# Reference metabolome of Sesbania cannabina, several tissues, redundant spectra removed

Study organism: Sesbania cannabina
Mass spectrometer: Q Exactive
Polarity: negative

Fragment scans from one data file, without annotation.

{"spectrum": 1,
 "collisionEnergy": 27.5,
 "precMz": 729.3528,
 "msms": [[79.9561, 3], [96.9589, 100]]}

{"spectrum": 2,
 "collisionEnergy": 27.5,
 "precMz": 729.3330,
 "msms": [[59.0125, 8], [60.9918, 19], [87.0076, 3], [88.0029, 3], [88.9868, 100], [89.0232, 16], [134.0602, 2], [201.1126, 3], [609.2648, 3], [653.2632, 3]]}

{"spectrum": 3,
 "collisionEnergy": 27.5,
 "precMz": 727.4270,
 "msms": [[59.0125, 43], [151.1120, 5], [169.1227, 37], [171.1018, 100], [213.1127, 4], [253.0933, 6], [277.2173, 36], [467.2130, 4], [709.4145, 6], [727.4274, 95]]}

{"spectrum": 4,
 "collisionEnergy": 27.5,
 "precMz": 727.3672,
 "msms": [[59.0125, 6], [71.0126, 9], [75.0075, 23], [85.0283, 25], [113.0233, 19], [469.3319, 11], [645.3642, 100], [646.3684, 17], [667.3459, 10], [727.3690, 20]]}

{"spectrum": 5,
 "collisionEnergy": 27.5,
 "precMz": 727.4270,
 "msms": [[59.0125, 31], [78.9175, 13], [88.9868, 15], [150.0679, 57], [163.0756, 43], [464.3472, 14], [478.3664, 54], [479.3740, 100], [480.3770, 16], [683.4394, 24]]}

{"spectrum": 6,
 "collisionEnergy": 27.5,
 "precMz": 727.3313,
 "msms": [[59.0126, 61], [134.0600, 48], [213.1026, 57], [239.1189, 32], [285.1243, 98], [293.2124, 99], [397.1366, 43], [415.1460, 41], [607.2563, 85], [651.2461, 100]]}

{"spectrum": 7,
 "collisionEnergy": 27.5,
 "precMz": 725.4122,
 "msms": [[59.0125, 6], [71.0125, 5], [101.0234, 4], [185.1176, 100], [186.1209, 6], [209.1176, 5], [253.0925, 5], [277.2172, 32], [278.2216, 5], [725.4112, 65]]}

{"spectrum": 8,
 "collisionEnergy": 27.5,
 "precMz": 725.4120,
 "msms": [[57.0333, 5], [59.0125, 8], [71.0125, 8], [167.1070, 8], [185.1176, 75], [209.1179, 7], [253.0924, 8], [277.2171, 100], [278.2207, 12], [725.4113, 99]]}

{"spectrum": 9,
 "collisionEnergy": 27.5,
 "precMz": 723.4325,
 "msms": [[59.0125, 7], [183.1384, 6], [209.1177, 88], [210.1208, 6], [211.1334, 100], [212.1370, 6], [227.1284, 9], [253.0927, 20], [277.2172, 45], [293.2122, 59]]}

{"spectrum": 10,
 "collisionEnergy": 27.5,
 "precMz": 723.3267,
 "msms": [[71.0125, 10], [78.9846, 7], [79.9561, 15], [80.9639, 92], [94.9796, 20], [148.9904, 8], [152.9851, 7], [164.9856, 15], [225.0072, 23], [723.3262, 100]]}

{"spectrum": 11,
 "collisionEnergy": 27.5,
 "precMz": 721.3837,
 "msms": [[59.0125, 2], [60.9918, 17], [88.9868, 100], [277.2178, 4], [397.1355, 4]]}

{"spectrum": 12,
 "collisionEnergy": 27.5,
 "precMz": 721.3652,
 "msms": [[59.0125, 50], [71.0126, 37], [88.9867, 25], [89.0232, 25], [101.0233, 24], [113.0232, 11], [125.0231, 14], [263.2016, 73], [397.1349, 100], [415.1460, 34]]}

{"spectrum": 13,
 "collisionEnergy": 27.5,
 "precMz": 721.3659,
 "msms": [[59.0125, 45], [71.0126, 37], [89.0232, 32], [101.0233, 29], [113.0233, 16], [209.1177, 21], [235.0819, 16], [263.2014, 82], [397.1354, 100], [415.1466, 37]]}

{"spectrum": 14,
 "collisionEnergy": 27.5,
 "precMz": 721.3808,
 "msms": [[60.9918, 16], [88.9868, 100]]}

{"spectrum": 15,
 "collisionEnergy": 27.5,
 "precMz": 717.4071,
 "msms": [[59.0125, 12], [71.0126, 6], [85.0282, 6], [171.1019, 100], [211.1330, 7], [229.1441, 5], [235.0818, 9], [253.0927, 16], [309.2074, 10], [327.2176, 52]]}

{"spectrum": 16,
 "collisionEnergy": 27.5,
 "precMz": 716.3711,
 "msms": [[61.9870, 100]]}

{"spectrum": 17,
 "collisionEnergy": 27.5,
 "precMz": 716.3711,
 "msms": [[61.9870, 100]]}

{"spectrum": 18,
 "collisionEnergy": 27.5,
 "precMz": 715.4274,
 "msms": [[99.0076, 19], [125.0962, 8], [163.1119, 11], [181.1226, 22], [199.1336, 7], [207.1018, 14], [225.1123, 29], [243.1236, 15], [253.2169, 48], [715.4271, 100]]}

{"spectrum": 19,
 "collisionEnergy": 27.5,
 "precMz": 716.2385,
 "msms": [[59.0125, 4], [70.0064, 4], [71.0126, 3], [85.0281, 2], [96.9590, 3], [120.0114, 100]]}

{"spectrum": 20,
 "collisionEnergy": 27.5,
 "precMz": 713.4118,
 "msms": [[59.0126, 24], [78.9577, 4], [101.0232, 3], [113.0959, 3], [157.0861, 84], [158.0896, 3], [235.0817, 4], [253.0925, 10], [277.2174, 100], [278.2204, 8]]}

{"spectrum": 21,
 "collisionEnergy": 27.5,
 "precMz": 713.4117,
 "msms": [[59.0126, 17], [113.0961, 3], [139.0753, 3], [157.0862, 100], [158.0894, 3], [253.0922, 7], [253.2169, 4], [277.2172, 54], [278.2210, 5], [713.4089, 7]]}

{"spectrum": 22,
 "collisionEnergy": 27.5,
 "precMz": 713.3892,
 "msms": [[57.0332, 6], [71.0125, 7], [75.0075, 34], [80.9156, 8], [85.0282, 30], [113.0234, 15], [125.0962, 5], [631.3848, 100], [632.3889, 19], [713.3872, 29]]}

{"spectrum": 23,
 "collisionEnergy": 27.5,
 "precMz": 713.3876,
 "msms": [[59.0125, 6], [71.0126, 7], [75.0075, 33], [85.0282, 28], [113.0234, 16], [185.1180, 6], [201.1126, 11], [631.3852, 100], [632.3912, 17], [713.3896, 30]]}

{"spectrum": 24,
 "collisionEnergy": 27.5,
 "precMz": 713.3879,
 "msms": [[71.0125, 6], [75.0075, 33], [80.9156, 45], [85.0283, 27], [113.0235, 16], [455.3520, 7], [631.3848, 100], [632.3891, 17], [653.3718, 6], [713.3884, 29]]}

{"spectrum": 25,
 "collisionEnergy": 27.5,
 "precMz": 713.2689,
 "msms": [[59.0126, 100], [71.0125, 17], [73.0283, 7], [85.0282, 8], [101.0232, 8], [113.0234, 6], [160.0398, 6], [161.0444, 8], [269.1027, 13], [695.2339, 5]]}

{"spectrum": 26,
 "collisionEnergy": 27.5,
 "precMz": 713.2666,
 "msms": [[59.0125, 89], [71.0125, 43], [75.0076, 19], [85.0282, 26], [113.0235, 34], [134.0363, 35], [193.0499, 23], [537.2198, 24], [652.3980, 19], [713.2640, 100]]}

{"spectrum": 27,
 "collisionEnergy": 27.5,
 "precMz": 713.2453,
 "msms": [[59.0125, 29], [111.0078, 7], [121.0286, 10], [139.0028, 19], [153.0184, 18], [282.0536, 24], [479.1349, 29], [494.1578, 12], [509.1816, 100], [510.1852, 14]]}

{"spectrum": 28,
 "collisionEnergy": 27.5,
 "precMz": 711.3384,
 "msms": [[59.0125, 100], [89.0232, 30], [101.0233, 34], [131.0452, 40], [199.0975, 38], [211.1339, 42], [277.2162, 77], [397.1341, 77], [415.1464, 50], [711.3416, 33]]}

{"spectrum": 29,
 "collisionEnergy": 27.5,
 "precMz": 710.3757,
 "msms": [[57.0331, 5], [59.0126, 14], [61.9871, 59], [71.0125, 9], [75.0076, 18], [85.0283, 18], [113.0234, 17], [603.3922, 5], [647.3802, 100], [648.3845, 20]]}

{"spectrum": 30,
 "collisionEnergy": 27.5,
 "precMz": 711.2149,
 "msms": [[59.0125, 100], [71.0126, 9], [73.0282, 4], [85.0283, 5], [101.0232, 6], [113.0234, 4], [161.0446, 4], [269.1029, 14], [311.1126, 3]]}

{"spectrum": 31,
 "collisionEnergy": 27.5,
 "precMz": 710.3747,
 "msms": [[57.0331, 4], [61.9870, 44], [71.0125, 6], [75.0075, 16], [85.0282, 14], [113.0234, 11], [471.3496, 5], [647.3798, 100], [648.3819, 18], [669.3616, 5]]}

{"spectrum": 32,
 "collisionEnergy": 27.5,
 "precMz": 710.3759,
 "msms": [[61.9871, 100]]}

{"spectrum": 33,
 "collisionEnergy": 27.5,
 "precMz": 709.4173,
 "msms": [[59.0125, 16], [71.0125, 8], [97.0647, 10], [151.1118, 28], [169.1227, 63], [213.1128, 16], [277.2173, 78], [278.2201, 8], [279.2330, 6], [709.4169, 100]]}

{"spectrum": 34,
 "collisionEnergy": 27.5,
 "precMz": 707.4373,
 "msms": [[59.0126, 3], [71.0125, 4], [183.1381, 7], [211.1334, 100], [212.1367, 6], [253.0923, 6], [277.2173, 58], [278.2213, 7]]}

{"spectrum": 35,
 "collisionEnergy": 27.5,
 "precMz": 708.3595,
 "msms": [[59.0125, 5], [61.9870, 100], [71.0127, 2], [75.0076, 5], [85.0282, 4], [113.0231, 2], [469.3340, 2], [645.3639, 24], [646.3664, 5]]}

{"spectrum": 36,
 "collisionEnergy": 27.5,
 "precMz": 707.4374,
 "msms": [[59.0126, 3], [71.0125, 2], [101.0233, 2], [183.1384, 6], [211.1335, 100], [212.1371, 5], [253.0929, 7], [277.2173, 55], [278.2209, 5], [447.2239, 3]]}

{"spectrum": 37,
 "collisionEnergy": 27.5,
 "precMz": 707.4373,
 "msms": [[59.0125, 100], [78.9577, 8], [152.9950, 13], [183.1389, 5], [211.1334, 74], [225.1127, 6], [253.0927, 5], [277.2172, 72], [278.2205, 9], [471.1642, 5]]}

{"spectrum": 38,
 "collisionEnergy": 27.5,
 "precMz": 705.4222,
 "msms": [[59.0125, 100], [71.0126, 6], [73.0282, 4], [83.0490, 7], [209.1177, 14], [277.2172, 57], [278.2207, 5], [291.2331, 28], [301.2169, 4], [319.2275, 12]]}

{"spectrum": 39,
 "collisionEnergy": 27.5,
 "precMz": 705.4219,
 "msms": [[59.0125, 100], [71.0125, 6], [73.0282, 4], [83.0490, 7], [113.0233, 3], [209.1176, 20], [277.2172, 60], [278.2207, 5], [291.2331, 23], [319.2277, 9]]}

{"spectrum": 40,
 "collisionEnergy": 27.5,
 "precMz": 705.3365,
 "msms": [[70.0348, 12], [71.0124, 8], [75.0076, 26], [85.0283, 30], [99.0073, 5], [113.0236, 20], [471.3480, 9], [647.3794, 48], [648.3854, 7], [705.3383, 100]]}

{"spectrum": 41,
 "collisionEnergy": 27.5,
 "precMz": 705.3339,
 "msms": [[59.0125, 14], [96.9589, 15], [99.0076, 28], [181.1225, 19], [199.1333, 13], [207.1020, 37], [225.1128, 49], [243.1234, 34], [479.2131, 14], [705.3339, 100]]}

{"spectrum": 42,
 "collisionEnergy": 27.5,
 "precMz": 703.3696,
 "msms": [[57.0333, 11], [59.0125, 13], [71.0126, 4], [85.0282, 82], [95.0127, 19], [103.0027, 4], [113.0233, 100], [175.0242, 13], [485.3270, 4], [703.3696, 55]]}

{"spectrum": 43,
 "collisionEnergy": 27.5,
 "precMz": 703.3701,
 "msms": [[57.0333, 8], [59.0125, 11], [61.9871, 4], [71.0126, 5], [85.0283, 74], [95.0127, 15], [113.0234, 100], [175.0241, 18], [235.0454, 3], [703.3705, 68]]}

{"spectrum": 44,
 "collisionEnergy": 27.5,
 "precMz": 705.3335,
 "msms": [[59.0125, 62], [71.0126, 44], [89.0232, 47], [101.0232, 36], [209.1176, 28], [289.1810, 79], [307.1914, 100], [397.1348, 40], [415.1458, 34], [673.3438, 30]]}

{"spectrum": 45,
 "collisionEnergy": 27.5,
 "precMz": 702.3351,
 "msms": [[61.9871, 100]]}

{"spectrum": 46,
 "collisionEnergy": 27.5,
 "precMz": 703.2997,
 "msms": [[59.0125, 14], [71.0125, 12], [79.9560, 16], [80.9639, 86], [94.9796, 20], [148.9905, 8], [152.9852, 7], [164.9856, 14], [225.0070, 17], [703.2994, 100]]}

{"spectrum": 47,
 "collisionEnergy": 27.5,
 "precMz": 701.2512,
 "msms": [[59.0126, 14], [71.0125, 19], [75.0074, 17], [85.0283, 24], [113.0233, 17], [139.1119, 32], [183.1022, 12], [201.1127, 41], [525.2179, 13], [701.2512, 100]]}

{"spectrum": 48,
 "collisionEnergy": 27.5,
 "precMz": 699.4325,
 "msms": [[59.0124, 4], [71.0125, 4], [101.0234, 4], [165.1276, 7], [183.1383, 50], [227.1285, 5], [253.0934, 5], [253.2171, 100], [254.2206, 7], [699.4324, 53]]}

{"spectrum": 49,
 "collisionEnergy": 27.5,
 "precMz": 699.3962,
 "msms": [[59.0125, 4], [71.0125, 3], [101.0233, 2], [171.1019, 100], [172.1053, 4], [197.1177, 14], [235.0820, 3], [253.0927, 10], [291.1967, 17], [309.2071, 30]]}

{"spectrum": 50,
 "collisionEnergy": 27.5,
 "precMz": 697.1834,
 "msms": [[57.0331, 20], [59.0124, 11], [71.0127, 8], [85.0282, 100], [129.0183, 10], [147.0291, 9], [191.0192, 56], [209.0293, 19], [341.1103, 11], [355.0661, 17]]}

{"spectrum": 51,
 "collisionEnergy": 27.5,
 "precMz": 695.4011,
 "msms": [[59.0125, 17], [165.1277, 12], [171.1017, 23], [183.1384, 85], [199.0969, 82], [249.1858, 100], [253.0926, 16], [277.2173, 51], [435.1880, 16], [695.4005, 78]]}

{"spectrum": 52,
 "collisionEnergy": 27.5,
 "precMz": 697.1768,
 "msms": [[59.0125, 100], [171.1018, 2]]}

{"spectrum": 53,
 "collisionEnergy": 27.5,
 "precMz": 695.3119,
 "msms": [[59.0125, 100], [78.9578, 14], [695.3104, 48]]}

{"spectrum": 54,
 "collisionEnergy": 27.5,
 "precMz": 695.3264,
 "msms": [[59.0125, 35], [61.9869, 8], [71.0126, 18], [183.1383, 20], [223.1309, 33], [237.1112, 9], [249.1108, 98], [250.1138, 8], [267.1216, 39], [695.3238, 100]]}

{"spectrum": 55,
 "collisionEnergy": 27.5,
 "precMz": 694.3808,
 "msms": [[61.9870, 100], [75.0074, 2], [85.0281, 2], [631.3846, 13], [632.3879, 3]]}

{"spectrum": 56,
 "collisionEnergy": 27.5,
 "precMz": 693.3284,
 "msms": [[65.0020, 9], [83.0127, 5], [93.0334, 7], [107.0128, 13], [119.0492, 31], [151.0028, 39], [169.0139, 5], [177.0185, 6], [271.0612, 100], [272.0648, 8]]}

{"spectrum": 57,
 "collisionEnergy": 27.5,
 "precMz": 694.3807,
 "msms": [[61.9870, 100], [75.0074, 2], [85.0283, 2], [631.3844, 11]]}

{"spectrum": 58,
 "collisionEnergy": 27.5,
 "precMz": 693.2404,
 "msms": [[59.0125, 30], [71.0126, 27], [75.0075, 18], [85.0282, 28], [113.0233, 40], [134.0363, 26], [267.0718, 65], [443.1191, 63], [517.1931, 60], [693.2403, 100]]}

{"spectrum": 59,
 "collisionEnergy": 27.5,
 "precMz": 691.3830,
 "msms": [[78.9578, 61], [152.9949, 100], [165.1277, 32], [171.0055, 8], [183.1383, 97], [227.1284, 27], [363.1207, 8], [437.1578, 22], [455.1686, 71], [691.3828, 59]]}

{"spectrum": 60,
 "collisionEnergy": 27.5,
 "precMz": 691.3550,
 "msms": [[59.0126, 23], [71.0126, 20], [89.0231, 14], [101.0233, 13], [195.1388, 7], [275.2015, 7], [293.2125, 100], [294.2159, 9], [397.1353, 25], [415.1461, 27]]}

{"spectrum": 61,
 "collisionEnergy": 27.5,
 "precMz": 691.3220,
 "msms": [[59.0125, 7], [71.0126, 4], [79.9561, 2], [89.0233, 2], [96.9589, 100], [113.0233, 2], [649.3807, 2]]}

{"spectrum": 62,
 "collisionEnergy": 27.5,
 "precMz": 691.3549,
 "msms": [[59.0125, 48], [71.0126, 36], [89.0232, 26], [101.0233, 25], [113.0233, 14], [235.1701, 40], [275.2016, 49], [293.2123, 100], [397.1350, 60], [415.1457, 40]]}

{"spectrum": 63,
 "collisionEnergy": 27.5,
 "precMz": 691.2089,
 "msms": [[57.0332, 45], [59.0125, 41], [71.0125, 35], [75.0075, 28], [149.0233, 30], [164.0473, 42], [179.0706, 29], [249.0614, 43], [589.1771, 44], [691.2084, 100]]}

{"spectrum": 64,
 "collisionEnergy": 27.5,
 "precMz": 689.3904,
 "msms": [[59.0125, 22], [85.0282, 19], [99.0076, 8], [113.0232, 19], [183.1383, 32], [211.1334, 38], [585.3796, 14], [629.3695, 12], [657.3491, 31], [689.3903, 100]]}

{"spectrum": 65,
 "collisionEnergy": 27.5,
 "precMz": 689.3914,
 "msms": [[59.0125, 4], [183.1383, 6], [211.1334, 6], [423.3275, 10], [439.3225, 5], [485.3277, 90], [486.3306, 13], [527.3361, 4], [657.3488, 5], [689.3913, 100]]}

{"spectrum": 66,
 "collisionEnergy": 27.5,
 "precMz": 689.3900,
 "msms": [[57.0333, 6], [59.0125, 8], [71.0125, 12], [75.0075, 27], [85.0283, 27], [87.0076, 3], [96.9589, 6], [99.0078, 4], [113.0233, 16], [689.3911, 100]]}

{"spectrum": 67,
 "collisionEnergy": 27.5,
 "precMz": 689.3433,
 "msms": [[57.0332, 6], [59.0125, 4], [71.0124, 5], [75.0075, 30], [85.0282, 22], [113.0235, 13], [455.3524, 7], [631.3848, 21], [632.3860, 5], [689.3426, 100]]}

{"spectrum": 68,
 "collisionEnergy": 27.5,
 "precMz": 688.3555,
 "msms": [[59.0125, 67], [71.0125, 36], [73.0282, 14], [85.0284, 14], [89.0231, 14], [96.9589, 85], [101.0232, 19], [113.0233, 15], [644.3655, 100], [645.3717, 13]]}

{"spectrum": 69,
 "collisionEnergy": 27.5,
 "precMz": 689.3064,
 "msms": [[79.9561, 3], [96.9589, 100]]}

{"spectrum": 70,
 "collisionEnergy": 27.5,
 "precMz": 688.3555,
 "msms": [[59.0125, 67], [71.0125, 36], [73.0282, 14], [85.0284, 14], [89.0231, 14], [96.9589, 85], [101.0232, 19], [113.0233, 15], [644.3655, 100], [645.3717, 13]]}

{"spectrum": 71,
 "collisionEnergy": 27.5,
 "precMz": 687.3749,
 "msms": [[59.0125, 25], [71.0126, 9], [80.9640, 26], [85.0283, 22], [111.0076, 9], [113.0234, 19], [469.3322, 15], [583.3640, 15], [627.3516, 10], [687.3851, 100]]}

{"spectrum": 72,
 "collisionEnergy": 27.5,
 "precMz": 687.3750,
 "msms": [[59.0126, 63], [71.0126, 30], [80.9640, 100], [85.0283, 63], [111.0079, 21], [113.0233, 52], [469.3326, 38], [583.3635, 45], [627.3516, 20], [645.3661, 23]]}

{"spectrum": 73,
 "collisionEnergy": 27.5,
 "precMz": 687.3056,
 "msms": [[70.0145, 10], [71.0125, 10], [78.9844, 9], [79.9560, 17], [80.9639, 99], [94.9795, 20], [152.9846, 8], [164.9855, 12], [225.0074, 19], [687.3030, 100]]}

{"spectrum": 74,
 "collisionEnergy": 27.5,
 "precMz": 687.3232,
 "msms": [[59.0125, 9], [71.0125, 12], [75.0075, 9], [85.0283, 12], [99.0076, 8], [113.0234, 11], [165.1278, 12], [183.1384, 97], [227.1284, 7], [687.3230, 100]]}

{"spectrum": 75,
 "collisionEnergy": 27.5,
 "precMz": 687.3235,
 "msms": [[59.0126, 22], [71.0126, 10], [101.0235, 6], [127.0391, 11], [165.1278, 6], [179.1070, 6], [183.1385, 64], [197.1178, 52], [643.3237, 6], [687.3221, 100]]}

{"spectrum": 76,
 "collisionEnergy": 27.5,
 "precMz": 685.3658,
 "msms": [[59.0127, 32], [69.9976, 18], [71.0126, 29], [89.0233, 19], [101.0233, 20], [211.1326, 12], [227.2016, 64], [235.0823, 14], [397.1350, 100], [415.1469, 27]]}

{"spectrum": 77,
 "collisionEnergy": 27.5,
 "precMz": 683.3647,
 "msms": [[59.0125, 53], [71.0126, 14], [171.1019, 26], [235.0824, 11], [293.2137, 11], [369.2437, 12], [387.2544, 39], [405.2651, 26], [623.3437, 100], [624.3494, 19]]}

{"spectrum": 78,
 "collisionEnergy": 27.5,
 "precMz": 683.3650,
 "msms": [[59.0125, 55], [71.0126, 17], [101.0233, 11], [171.1019, 100], [253.0932, 12], [293.2122, 43], [387.2544, 39], [405.2647, 26], [623.3436, 85], [624.3461, 16]]}

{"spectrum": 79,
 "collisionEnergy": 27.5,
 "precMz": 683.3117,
 "msms": [[59.0126, 58], [71.0126, 29], [75.0075, 23], [85.0283, 20], [113.0234, 20], [287.2231, 27], [449.2758, 35], [491.2865, 100], [537.2189, 28], [639.3245, 47]]}

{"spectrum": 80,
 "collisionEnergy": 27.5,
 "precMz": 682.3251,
 "msms": [[59.0125, 20], [111.0189, 20], [119.0492, 19], [134.0602, 14], [163.0396, 16], [180.0658, 38], [266.1188, 20], [327.1347, 28], [438.2039, 44], [682.3256, 100]]}

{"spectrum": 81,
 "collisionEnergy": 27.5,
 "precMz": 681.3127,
 "msms": [[59.0126, 15], [117.0335, 25], [119.0491, 30], [145.0286, 100], [163.0392, 19], [433.2594, 13], [449.2744, 12], [491.2877, 20], [637.3228, 64], [638.3253, 12]]}

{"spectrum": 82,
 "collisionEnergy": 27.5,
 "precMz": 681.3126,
 "msms": [[61.9871, 5], [117.0335, 21], [119.0492, 23], [145.0286, 100], [163.0393, 17], [287.2234, 9], [433.2595, 45], [434.2621, 6], [491.2862, 5], [637.3232, 20]]}

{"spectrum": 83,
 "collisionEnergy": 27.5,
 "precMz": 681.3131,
 "msms": [[59.0126, 4], [117.0335, 16], [119.0493, 24], [145.0286, 100], [146.0322, 4], [163.0393, 19], [177.0916, 2], [287.2229, 9], [433.2596, 76], [434.2623, 9]]}

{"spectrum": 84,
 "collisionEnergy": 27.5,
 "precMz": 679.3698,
 "msms": [[59.0126, 10], [71.0126, 19], [72.9919, 6], [75.0075, 17], [85.0283, 20], [87.0076, 7], [99.0075, 5], [113.0233, 16], [117.0184, 4], [679.3694, 100]]}

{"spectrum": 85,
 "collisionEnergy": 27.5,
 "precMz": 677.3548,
 "msms": [[59.0125, 28], [71.0126, 23], [72.9918, 33], [85.0283, 24], [89.0233, 9], [101.0234, 8], [103.0026, 9], [113.0234, 30], [193.0349, 21], [677.3539, 100]]}

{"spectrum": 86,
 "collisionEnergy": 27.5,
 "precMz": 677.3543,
 "msms": [[59.0125, 24], [71.0126, 24], [72.9919, 39], [73.0282, 9], [85.0283, 26], [101.0233, 10], [103.0025, 10], [113.0233, 32], [193.0348, 27], [677.3544, 100]]}

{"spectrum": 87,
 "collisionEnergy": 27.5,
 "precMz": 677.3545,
 "msms": [[59.0125, 28], [71.0126, 23], [72.9918, 35], [73.0282, 9], [85.0283, 25], [101.0233, 9], [103.0026, 9], [113.0233, 30], [193.0347, 25], [677.3541, 100]]}

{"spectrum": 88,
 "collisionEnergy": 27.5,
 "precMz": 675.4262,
 "msms": [[59.0125, 100]]}

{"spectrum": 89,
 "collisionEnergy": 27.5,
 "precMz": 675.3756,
 "msms": [[57.0333, 5], [59.0125, 8], [71.0126, 11], [75.0075, 31], [85.0283, 30], [87.0076, 5], [113.0233, 20], [471.3503, 10], [647.3798, 22], [675.3750, 100]]}

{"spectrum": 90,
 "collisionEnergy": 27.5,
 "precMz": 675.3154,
 "msms": [[59.0126, 25], [71.0125, 13], [101.0233, 9], [183.1385, 100], [185.1178, 52], [211.1336, 52], [253.0929, 9], [621.3273, 13], [631.3322, 31], [657.3491, 58]]}

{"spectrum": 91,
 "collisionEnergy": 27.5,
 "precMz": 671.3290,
 "msms": [[59.0125, 12], [71.0125, 9], [165.1276, 10], [181.1227, 17], [183.1383, 100], [207.1021, 35], [225.1127, 63], [227.1283, 8], [461.2026, 11], [671.3283, 85]]}

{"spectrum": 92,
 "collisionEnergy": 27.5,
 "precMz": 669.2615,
 "msms": [[59.0125, 100], [71.0126, 82], [85.0282, 32], [89.0232, 56], [101.0232, 54], [113.0234, 44], [211.1335, 31], [421.2078, 33], [565.2501, 47], [583.2601, 57]]}

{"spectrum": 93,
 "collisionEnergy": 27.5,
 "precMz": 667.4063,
 "msms": [[171.1018, 100], [172.1053, 4], [253.0926, 5], [277.2172, 50], [278.2207, 4]]}

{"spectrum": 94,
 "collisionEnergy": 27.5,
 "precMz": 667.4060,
 "msms": [[59.0125, 3], [71.0125, 2], [171.1018, 92], [172.1052, 3], [235.0820, 3], [253.0926, 7], [277.2171, 100], [278.2206, 9]]}

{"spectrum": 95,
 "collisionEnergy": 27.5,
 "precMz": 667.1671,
 "msms": [[59.0125, 100], [631.3860, 7]]}

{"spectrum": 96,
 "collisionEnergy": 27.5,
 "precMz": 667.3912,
 "msms": [[59.0125, 56], [71.0126, 52], [73.0282, 11], [85.0282, 22], [89.0232, 25], [101.0232, 35], [113.0234, 20], [119.0338, 11], [505.3390, 21], [667.3915, 100]]}

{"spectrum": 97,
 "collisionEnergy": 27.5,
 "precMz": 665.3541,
 "msms": [[59.0125, 9], [71.0126, 11], [72.9919, 5], [75.0074, 19], [85.0282, 14], [87.0074, 7], [99.0075, 4], [113.0234, 12], [441.2992, 3], [665.3547, 100]]}

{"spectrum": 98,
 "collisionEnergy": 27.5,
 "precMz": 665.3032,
 "msms": [[59.0125, 100], [71.0125, 72], [85.0282, 23], [89.0232, 38], [101.0232, 32], [113.0232, 42], [255.0300, 15], [561.2923, 47], [579.3024, 48], [580.3066, 16]]}

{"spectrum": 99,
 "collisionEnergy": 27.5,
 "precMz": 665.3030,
 "msms": [[59.0125, 80], [71.0126, 59], [85.0283, 29], [89.0233, 30], [101.0233, 38], [113.0234, 35], [417.2491, 15], [561.2921, 100], [579.3019, 73], [580.3050, 14]]}

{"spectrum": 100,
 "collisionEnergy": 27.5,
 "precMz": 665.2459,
 "msms": [[59.0125, 89], [71.0125, 58], [73.0282, 26], [89.0232, 34], [101.0233, 54], [103.0389, 34], [125.0233, 47], [136.0156, 88], [151.0392, 100], [357.1344, 57]]}

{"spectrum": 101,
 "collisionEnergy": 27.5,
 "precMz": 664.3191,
 "msms": [[61.9870, 100]]}

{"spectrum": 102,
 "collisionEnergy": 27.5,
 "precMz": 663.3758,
 "msms": [[57.0333, 5], [59.0125, 9], [71.0126, 11], [75.0075, 19], [85.0283, 21], [87.0076, 4], [99.0076, 4], [113.0234, 15], [487.3442, 10], [663.3752, 100]]}

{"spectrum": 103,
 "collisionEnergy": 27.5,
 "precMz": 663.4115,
 "msms": [[71.0126, 11], [101.0232, 10], [123.0804, 19], [161.0963, 11], [205.1228, 14], [223.1335, 23], [241.1443, 39], [277.2172, 100], [278.2210, 8], [403.1971, 21]]}

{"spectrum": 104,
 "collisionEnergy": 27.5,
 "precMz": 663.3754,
 "msms": [[57.0333, 4], [59.0125, 4], [71.0126, 8], [75.0075, 20], [85.0282, 21], [87.0076, 3], [99.0076, 3], [113.0233, 15], [487.3446, 6], [663.3751, 100]]}

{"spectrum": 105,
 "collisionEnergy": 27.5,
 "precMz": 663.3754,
 "msms": [[71.0126, 11], [72.9917, 8], [75.0075, 25], [85.0283, 27], [87.0076, 19], [111.0077, 8], [113.0233, 11], [367.1764, 8], [383.2076, 15], [663.3751, 100]]}

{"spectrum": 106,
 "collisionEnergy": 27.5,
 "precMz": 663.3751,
 "msms": [[57.0333, 5], [59.0126, 5], [71.0125, 10], [72.9918, 4], [75.0074, 19], [85.0282, 19], [87.0076, 4], [99.0077, 4], [113.0233, 15], [663.3750, 100]]}

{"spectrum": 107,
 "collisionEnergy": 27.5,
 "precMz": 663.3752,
 "msms": [[57.0333, 3], [59.0126, 6], [71.0126, 18], [72.9918, 4], [75.0074, 16], [85.0283, 19], [87.0075, 4], [113.0234, 14], [117.0183, 5], [663.3752, 100]]}

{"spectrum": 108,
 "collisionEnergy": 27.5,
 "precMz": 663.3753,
 "msms": [[57.0333, 4], [59.0125, 5], [71.0126, 11], [75.0075, 18], [85.0282, 22], [87.0075, 4], [113.0234, 15], [116.9275, 4], [487.3440, 10], [663.3750, 100]]}

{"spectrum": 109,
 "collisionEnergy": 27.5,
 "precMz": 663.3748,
 "msms": [[57.0332, 6], [59.0125, 23], [71.0125, 18], [72.9919, 5], [75.0075, 23], [85.0282, 26], [99.0077, 5], [101.0230, 7], [113.0233, 16], [663.3760, 100]]}

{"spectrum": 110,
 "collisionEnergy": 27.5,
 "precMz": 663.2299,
 "msms": [[59.0125, 39], [71.0125, 34], [85.0282, 42], [113.0234, 57], [119.0492, 23], [145.0286, 55], [267.0722, 100], [413.1089, 43], [517.1927, 77], [663.2293, 90]]}

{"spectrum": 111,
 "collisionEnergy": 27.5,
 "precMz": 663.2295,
 "msms": [[59.0126, 40], [71.0125, 33], [85.0283, 42], [113.0233, 52], [145.0286, 54], [163.0391, 24], [267.0721, 96], [413.1094, 41], [517.1924, 100], [663.2294, 96]]}

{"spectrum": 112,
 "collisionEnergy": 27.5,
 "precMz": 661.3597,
 "msms": [[59.0125, 27], [71.0126, 22], [72.9919, 35], [73.0282, 9], [85.0283, 24], [101.0233, 10], [103.0026, 10], [113.0234, 30], [193.0348, 26], [661.3593, 100]]}

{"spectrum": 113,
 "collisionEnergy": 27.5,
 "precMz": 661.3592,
 "msms": [[57.0332, 4], [59.0125, 9], [71.0125, 15], [72.9918, 7], [75.0075, 21], [85.0283, 26], [99.0075, 4], [113.0234, 19], [193.0351, 4], [661.3594, 100]]}

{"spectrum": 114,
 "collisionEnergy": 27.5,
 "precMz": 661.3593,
 "msms": [[57.0332, 4], [59.0126, 4], [71.0126, 8], [75.0075, 14], [85.0283, 16], [87.0076, 3], [99.0076, 4], [113.0233, 10], [439.3221, 11], [661.3595, 100]]}

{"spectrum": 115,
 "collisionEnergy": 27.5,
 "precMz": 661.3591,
 "msms": [[59.0125, 25], [71.0126, 22], [72.9918, 32], [73.0282, 9], [85.0283, 22], [101.0232, 9], [103.0026, 8], [113.0234, 27], [193.0347, 22], [661.3593, 100]]}

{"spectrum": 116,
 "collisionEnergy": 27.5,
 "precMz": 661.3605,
 "msms": [[59.0125, 24], [71.0126, 19], [72.9918, 34], [85.0282, 21], [89.0232, 9], [101.0233, 9], [103.0025, 7], [113.0234, 29], [193.0347, 20], [661.3593, 100]]}

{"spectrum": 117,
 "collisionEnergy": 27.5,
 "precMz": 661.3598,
 "msms": [[59.0125, 29], [71.0125, 21], [72.9918, 35], [85.0283, 22], [89.0232, 9], [101.0233, 9], [103.0025, 8], [113.0233, 31], [193.0347, 26], [661.3594, 100]]}

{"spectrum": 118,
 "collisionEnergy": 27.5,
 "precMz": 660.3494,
 "msms": [[59.0125, 100], [141.0160, 71], [279.2332, 4], [504.3102, 3]]}
